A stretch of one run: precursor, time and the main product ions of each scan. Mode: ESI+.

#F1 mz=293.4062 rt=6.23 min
103.092 (42)  142.128 (40)  160.132 (100)  210.014 (56)  230.155 (45)  238.759 (40)  242.113 (65)  255.014 (56)  273.215 (53)  291.223 (40)

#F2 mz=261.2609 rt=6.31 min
107.892 (55)  134.052 (33)  175.033 (44)  198.116 (33)  220.071 (68)  221.191 (17)  230.980 (59)  242.974 (38)  259.082 (59)  259.107 (100)

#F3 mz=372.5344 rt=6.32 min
164.029 (72)  277.265 (76)  282.093 (76)  283.258 (100)  284.273 (60)  285.287 (65)  309.778 (71)  310.310 (59)  365.221 (72)  370.361 (60)

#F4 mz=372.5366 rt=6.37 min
109.099 (53)  125.131 (45)  239.171 (40)  263.236 (37)  283.260 (100)  284.264 (31)  286.118 (36)  315.188 (29)  370.063 (29)  370.320 (38)

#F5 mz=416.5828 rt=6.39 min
95.084 (64)  132.099 (56)  259.171 (36)  286.936 (48)  297.276 (87)  298.284 (100)  299.271 (38)  299.928 (50)  316.159 (43)  328.895 (37)

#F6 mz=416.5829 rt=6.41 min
82.957 (21)  265.909 (20)  281.902 (21)  289.023 (22)  290.893 (43)  295.263 (28)  297.276 (100)  298.279 (28)  299.277 (36)  374.162 (21)

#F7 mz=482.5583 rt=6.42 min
102.090 (55)  164.128 (42)  188.897 (40)  252.924 (37)  271.208 (51)  283.264 (100)  315.014 (45)  362.670 (38)  371.165 (34)  397.120 (39)

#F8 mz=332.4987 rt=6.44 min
240.261 (77)  262.878 (79)  289.138 (58)  293.209 (54)  295.161 (56)  295.780 (70)  302.152 (70)  311.921 (51)  313.321 (100)  330.940 (60)

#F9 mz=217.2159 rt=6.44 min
128.969 (84)  128.987 (66)  129.990 (80)  200.228 (34)  201.209 (78)  202.852 (78)  204.016 (100)  214.247 (92)  215.090 (88)

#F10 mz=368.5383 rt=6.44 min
223.999 (81)  239.137 (77)  265.024 (62)  268.244 (70)  270.040 (68)  283.177 (77)  311.317 (58)  327.202 (98)  329.169 (57)  351.313 (100)

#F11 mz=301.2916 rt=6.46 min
137.020 (97)  140.064 (81)  156.971 (76)  209.051 (100)  212.234 (81)  219.006 (93)  245.013 (80)  256.077 (75)  258.247 (75)  272.123 (76)

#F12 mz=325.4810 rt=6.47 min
88.971 (96)  194.043 (100)  209.098 (83)  242.921 (69)  285.280 (67)  306.205 (46)  309.935 (75)  323.118 (71)  323.204 (67)  323.977 (65)

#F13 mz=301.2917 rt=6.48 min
114.095 (100)  129.091 (63)  149.127 (66)  151.104 (70)  151.983 (61)  214.017 (59)  231.897 (64)  240.240 (58)  245.075 (59)  251.982 (85)

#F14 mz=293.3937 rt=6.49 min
134.998 (27)  142.128 (31)  160.002 (32)  160.132 (100)  161.134 (37)  161.155 (34)  173.806 (37)  208.930 (51)  232.151 (36)  268.975 (35)

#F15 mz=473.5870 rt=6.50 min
102.064 (73)  133.089 (100)  198.115 (50)  270.972 (53)  304.977 (49)  344.957 (48)  428.721 (49)  454.773 (53)  459.274 (55)  471.270 (56)

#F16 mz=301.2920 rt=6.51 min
126.133 (63)  173.080 (100)  175.031 (58)  179.812 (73)  189.042 (65)  249.971 (90)  259.033 (60)  282.294 (61)  286.189 (66)  299.181 (82)

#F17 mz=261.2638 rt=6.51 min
106.003 (100)  106.044 (26)  132.090 (8)  221.170 (28)  225.100 (52)  237.049 (80)  259.079 (84)  259.120 (51)

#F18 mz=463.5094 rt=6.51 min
95.039 (100)  145.029 (96)  175.060 (74)  308.183 (76)  328.974 (74)  346.937 (80)  377.932 (74)  395.860 (61)  442.920 (70)  461.298 (65)

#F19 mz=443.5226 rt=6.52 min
251.033 (30)  260.923 (44)  289.175 (36)  312.871 (30)  336.002 (31)  418.866 (35)  435.223 (36)  441.266 (100)  441.343 (29)  441.766 (87)

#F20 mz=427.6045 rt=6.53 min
125.165 (6)  260.182 (7)  304.964 (6)  309.278 (29)  324.241 (7)  324.325 (100)  325.326 (23)  326.329 (6)  359.031 (8)  404.086 (7)

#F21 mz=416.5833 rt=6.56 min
91.936 (32)  227.978 (37)  283.257 (66)  284.265 (100)  297.290 (83)  305.979 (33)  332.934 (36)  356.937 (41)  372.985 (46)  386.279 (41)

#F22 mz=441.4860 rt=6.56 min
133.087 (98)  233.068 (78)  242.162 (74)  288.932 (74)  315.163 (98)  347.159 (74)  376.977 (76)  381.293 (74)  383.932 (84)  439.264 (100)

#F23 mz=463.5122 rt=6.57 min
199.129 (100)  269.014 (53)  383.122 (55)  391.203 (55)  422.159 (65)  432.103 (63)  435.227 (87)  439.225 (63)  447.769 (94)  460.255 (68)

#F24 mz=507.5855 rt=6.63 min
217.140 (98)  221.114 (91)  221.140 (89)  253.174 (75)  309.284 (95)  335.200 (100)  424.997 (79)  447.024 (86)  454.226 (84)  496.022 (75)

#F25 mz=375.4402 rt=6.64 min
93.969 (100)  134.998 (83)  269.242 (91)  288.043 (96)  317.218 (80)  326.327 (93)  341.120 (96)  373.185 (46)  373.223 (100)  373.269 (67)

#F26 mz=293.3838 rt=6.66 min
124.107 (36)  142.119 (39)  160.130 (100)  183.090 (38)  207.131 (39)  224.744 (34)  226.954 (34)  253.209 (33)  273.215 (75)  291.154 (36)

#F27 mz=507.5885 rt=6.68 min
253.982 (70)  295.209 (79)  303.925 (100)  307.959 (79)  310.292 (93)  330.785 (74)  364.978 (74)  438.187 (84)  443.091 (77)  449.792 (95)

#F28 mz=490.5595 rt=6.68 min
144.108 (100)  207.108 (67)  231.170 (100)  261.206 (79)  265.154 (68)  303.169 (75)  396.319 (65)  450.759 (93)  470.173 (68)  487.379 (67)

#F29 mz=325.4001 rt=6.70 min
135.077 (43)  218.886 (49)  234.928 (62)  265.261 (51)  285.275 (100)  295.028 (43)  303.274 (46)  305.711 (58)  306.247 (57)  323.259 (80)

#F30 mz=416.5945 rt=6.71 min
180.996 (70)  223.987 (72)  232.136 (76)  303.111 (69)  309.204 (63)  311.292 (58)  329.241 (100)  357.005 (61)  362.189 (90)  373.151 (54)

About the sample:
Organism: Homo sapiens
MS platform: maXis
Extract: ethanol-water (1:1)
Material: skin swab
Clinical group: healthy
Method: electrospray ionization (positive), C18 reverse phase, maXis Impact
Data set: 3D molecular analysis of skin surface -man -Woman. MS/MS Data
